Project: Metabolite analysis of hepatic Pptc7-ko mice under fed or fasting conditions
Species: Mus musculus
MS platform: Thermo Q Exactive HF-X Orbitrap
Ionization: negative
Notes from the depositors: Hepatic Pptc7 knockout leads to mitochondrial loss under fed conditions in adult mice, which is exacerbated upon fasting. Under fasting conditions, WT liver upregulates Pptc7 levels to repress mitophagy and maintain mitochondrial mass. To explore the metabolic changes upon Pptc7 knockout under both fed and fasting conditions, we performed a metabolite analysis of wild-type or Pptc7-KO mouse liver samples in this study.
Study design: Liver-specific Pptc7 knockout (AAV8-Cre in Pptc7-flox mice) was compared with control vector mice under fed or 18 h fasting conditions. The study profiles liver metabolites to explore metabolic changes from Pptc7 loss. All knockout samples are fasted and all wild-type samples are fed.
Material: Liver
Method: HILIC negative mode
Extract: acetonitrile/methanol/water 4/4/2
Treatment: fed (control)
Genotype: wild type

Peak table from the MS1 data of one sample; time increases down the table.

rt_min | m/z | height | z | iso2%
2.26 | 232.8580 | 5.8e5 | - | -
2.26 | 233.9776 | 8.5e5 | - | -
2.26 | 172.8097 | 5.7e5 | - | -
2.28 | 174.9538 | 4.0e6 | - | -
2.28 | 452.8717 | 6.7e5 | - | -
2.29 | 124.0063 | 3.1e6 | - | -
2.30 | 185.0117 | 3.5e6 | - | -
2.31 | 314.8731 | 3.0e6 | - | -
2.31 | 332.8837 | 2.6e6 | - | -
2.31 | 414.8867 | 1.9e6 | - | -
2.31 | 456.8432 | 1.2e6 | - | -
2.31 | 156.9432 | 1.1e6 | - | -
2.31 | 374.8394 | 8.6e5 | - | -
2.31 | 450.8345 | 6.8e5 | - | -
2.31 | 374.9483 | 6.6e5 | - | -
2.31 | 315.8724 | 6.4e5 | - | -
2.32 | 254.9062 | 2.1e6 | - | -
2.32 | 174.9608 | 8.3e5 | - | -
2.32 | 672.7650 | 5.9e5 | - | -
2.33 | 85.0032 | 2.2e6 | - | -
2.33 | 336.9636 | 6.6e5 | - | -
2.34 | 135.0433 | 1.8e6 | - | -
2.34 | 396.9305 | 1.4e6 | - | -
2.34 | 594.7875 | 1.1e6 | - | -
2.34 | 276.9426 | 6.8e5 | - | -
2.35 | 254.9607 | 3.9e6 | - | -
2.35 | 516.8097 | 1.3e6 | - | -
2.35 | 396.8757 | 9.6e5 | - | -
2.35 | 394.8470 | 5.6e5 | - | -
2.36 | 183.0151 | 1.0e6 | - | -
2.36 | 196.0900 | 7.4e5 | - | -
2.36 | 215.0415 | 6.7e5 | - | -
2.37 | 327.1141 | 4.8e6 | 1 | -
2.37 | 140.0092 | 4.0e6 | - | -
2.37 | 135.9700 | 3.4e6 | - | -
2.37 | 392.9049 | 2.4e6 | 1 | -
2.37 | 534.8196 | 9.1e5 | - | -
2.38 | 146.9074 | 2.1e6 | - | -
2.38 | 112.0142 | 9.5e5 | - | -
2.38 | 92.0243 | 7.1e5 | - | -
2.39 | 84.9501 | 3.9e6 | - | -
2.39 | 97.0033 | 1.2e6 | - | -
2.39 | 148.9056 | 8.1e5 | - | -
2.39 | 142.0138 | 7.9e5 | - | -
2.39 | 654.8083 | 6.0e5 | 1 | -
2.39 | 333.8833 | 5.7e5 | - | -
2.39 | 147.0289 | 5.0e6 | 1 | -
2.39 | 315.9267 | 1.9e6 | - | -
2.39 | 336.9093 | 1.9e6 | 1 | -
2.39 | 229.0352 | 1.4e6 | 2 | -
2.39 | 172.0355 | 1.0e6 | - | -
2.40 | 474.8533 | 1.9e6 | 1 | 20
2.40 | 330.9013 | 8.1e5 | - | -
2.40 | 518.2865 | 7.7e5 | - | -
2.41 | 596.2875 | 4.7e6 | 1 | 8
2.41 | 376.8901 | 1.0e6 | - | -
2.41 | 514.5050 | 6.6e5 | - | -
2.41 | 517.8088 | 5.6e5 | - | -
2.42 | 116.9334 | 2.8e6 | - | -
2.42 | 210.0248 | 7.4e5 | - | -
2.46 | 295.0414 | 6.0e5 | - | -
2.46 | 210.0600 | 5.5e5 | - | -
2.46 | 85.0032 | 2.2e6 | - | -
2.49 | 84.9501 | 3.6e6 | - | -
2.49 | 119.9750 | 2.9e6 | - | -
2.49 | 107.0352 | 1.4e6 | - | -
2.49 | 171.0421 | 9.3e5 | - | -
2.49 | 209.0677 | 8.9e5 | - | -
2.49 | 178.0712 | 7.5e5 | - | -
2.49 | 356.1206 | 5.9e5 | - | -
2.51 | 133.9457 | 1.1e6 | - | -
2.51 | 134.1455 | 9.3e5 | - | -
2.52 | 116.0244 | 1.9e6 | - | -
2.52 | 599.2616 | 1.3e6 | - | -
2.52 | 91.0291 | 1.1e6 | - | -
2.52 | 384.1523 | 6.1e5 | - | -
2.54 | 91.0291 | 1.2e6 | - | -
2.56 | 123.9010 | 3.3e6 | - | -
2.56 | 218.9963 | 2.0e6 | - | -
2.56 | 213.0374 | 8.5e5 | - | -
2.57 | 119.9459 | 1.2e6 | - | -
2.57 | 116.9714 | 8.9e5 | - | -
2.57 | 210.9310 | 8.3e5 | - | -
2.58 | 237.0327 | 1.1e6 | - | -
2.58 | 515.0307 | 9.2e5 | - | -
2.58 | 118.0580 | 8.7e5 | - | -
2.58 | 140.9071 | 6.4e5 | - | -
2.58 | 146.8493 | 6.3e5 | - | -
2.59 | 85.0033 | 2.2e6 | - | -
2.60 | 125.8991 | 1.3e6 | - | -
2.60 | 132.8669 | 8.8e5 | - | -
2.60 | 112.9982 | 7.7e5 | - | -
2.62 | 286.9117 | 5.6e5 | - | -
2.64 | 202.0715 | 5.6e5 | - | -
2.67 | 202.0326 | 5.6e5 | - | -
2.68 | 199.0581 | 5.5e5 | - | -
2.69 | 163.0174 | 3.3e6 | - | -
2.69 | 116.9275 | 3.2e6 | - | -
2.69 | 555.2724 | 2.9e6 | 1 | 8
2.69 | 85.0033 | 2.2e6 | - | -
2.69 | 500.2684 | 1.4e6 | 1 | -
2.69 | 361.2018 | 1.3e6 | - | -
2.69 | 91.0291 | 1.0e6 | - | -
2.69 | 194.9391 | 5.5e5 | - | -
2.74 | 186.1128 | 6.7e5 | - | -
2.77 | 136.0064 | 2.1e6 | - | -
2.77 | 217.8777 | 5.4e5 | - | -
2.78 | 629.3330 | 6.6e5 | 1 | -
2.81 | 122.9747 | 4.3e6 | - | -
2.81 | 116.9334 | 2.7e6 | - | -
2.81 | 85.0032 | 2.2e6 | - | -
2.81 | 276.9686 | 1.3e6 | - | -
2.81 | 91.0291 | 1.1e6 | - | -
2.81 | 185.0060 | 6.3e5 | - | -
2.87 | 91.0290 | 9.3e5 | - | -
2.90 | 385.2230 | 2.3e6 | - | -
2.90 | 595.2744 | 1.1e6 | - | -
2.90 | 91.0290 | 1.0e6 | - | -
2.91 | 85.0033 | 2.2e6 | - | -
2.91 | 93.0084 | 1.3e6 | - | -
2.93 | 594.2718 | 3.9e6 | - | -
2.93 | 885.5496 | 1.3e6 | - | -
2.94 | 509.2887 | 1.1e6 | - | -
2.94 | 157.0122 | 8.8e5 | - | -
2.94 | 511.5139 | 5.9e5 | - | -
2.94 | 513.0123 | 5.4e5 | - | -
2.94 | 155.1247 | 5.4e5 | - | -
2.96 | 200.1285 | 5.8e5 | - | -
2.97 | 507.2725 | 1.2e6 | 1 | -
3.00 | 123.9010 | 2.0e6 | - | -
3.03 | 347.0728 | 1.9e6 | 1 | -
3.06 | 91.0291 | 1.1e6 | - | -
3.09 | 175.0239 | 1.5e6 | - | -
3.09 | 886.5531 | 7.3e5 | 1 | -
3.14 | 136.0273 | 1.1e6 | - | -
3.14 | 371.2071 | 1.1e6 | - | -
3.14 | 135.1308 | 7.0e5 | - | -
3.14 | 96.0193 | 6.2e5 | - | -
3.14 | 171.0515 | 6.1e5 | - | -
3.14 | 140.9069 | 5.8e5 | - | -
3.15 | 510.2527 | 6.9e5 | - | -
3.16 | 92.0244 | 2.5e6 | - | -
3.16 | 154.8752 | 5.8e5 | - | -
3.17 | 134.9280 | 8.1e5 | - | -
3.20 | 135.9699 | 2.8e6 | - | -
3.20 | 293.0514 | 7.7e5 | - | -
3.21 | 217.0337 | 2.3e6 | - | -
3.21 | 308.9961 | 5.8e5 | - | -
3.22 | 220.0083 | 1.6e6 | - | -
3.22 | 299.0370 | 6.8e5 | - | -
3.23 | 379.1004 | 2.5e6 | 1 | -
3.24 | 401.0822 | 9.1e5 | - | -
3.26 | 85.0033 | 2.1e6 | - | -
3.27 | 84.9501 | 3.6e6 | - | -
3.27 | 82.0288 | 1.2e6 | - | -
3.27 | 91.0291 | 1.0e6 | - | -
3.27 | 197.9893 | 1.0e6 | - | -
3.27 | 245.0664 | 7.1e5 | - | -
3.29 | 365.2328 | 7.1e5 | - | -
3.29 | 304.0866 | 6.1e5 | - | -
3.30 | 110.0237 | 3.7e6 | - | -
3.30 | 122.0237 | 5.8e5 | - | -
3.32 | 134.0462 | 2.0e6 | - | -
3.32 | 303.0287 | 1.1e6 | - | -
3.32 | 326.0684 | 5.9e5 | - | -
3.33 | 140.0343 | 9.2e5 | - | -
3.33 | 382.0074 | 8.6e5 | - | -
3.33 | 458.9833 | 8.2e5 | - | -
3.34 | 111.0189 | 2.6e6 | 1 | -
3.34 | 279.0386 | 2.0e6 | 1 | 33
3.34 | 200.0557 | 1.5e6 | - | -
3.34 | 91.0291 | 1.2e6 | - | -
3.34 | 152.0344 | 9.8e5 | - | -
3.35 | 135.9700 | 3.0e6 | - | -
3.36 | 325.0650 | 5.0e6 | - | -
3.36 | 303.0831 | 4.8e6 | - | -
3.36 | 307.0613 | 2.1e6 | - | -
3.36 | 331.0780 | 2.1e6 | - | -
3.36 | 487.1314 | 1.3e6 | 1 | -
3.36 | 333.0936 | 7.7e5 | - | -
3.36 | 347.0470 | 7.5e5 | - | -
3.36 | 407.0681 | 6.3e5 | - | -
3.36 | 462.9549 | 6.0e5 | - | -
3.37 | 208.0278 | 9.8e5 | - | -
3.37 | 233.1536 | 6.6e5 | - | -
3.39 | 253.0924 | 6.6e5 | - | -
3.40 | 245.0774 | 2.1e6 | - | -
3.40 | 91.0291 | 1.1e6 | - | -
3.41 | 115.0390 | 1.8e6 | - | -
3.43 | 135.9700 | 2.9e6 | - | -
3.43 | 260.9736 | 7.3e5 | - | -
3.43 | 654.8082 | 5.6e5 | - | -
3.44 | 171.9855 | 1.1e6 | - | -
3.45 | 179.9964 | 5.8e5 | - | -
3.46 | 112.0506 | 1.8e6 | - | -
3.46 | 169.0109 | 1.3e6 | - | -
3.51 | 112.0506 | 1.9e6 | - | -
3.51 | 91.0291 | 1.1e6 | - | -
3.53 | 313.9307 | 1.4e6 | - | -
3.54 | 122.9747 | 2.2e6 | - | -
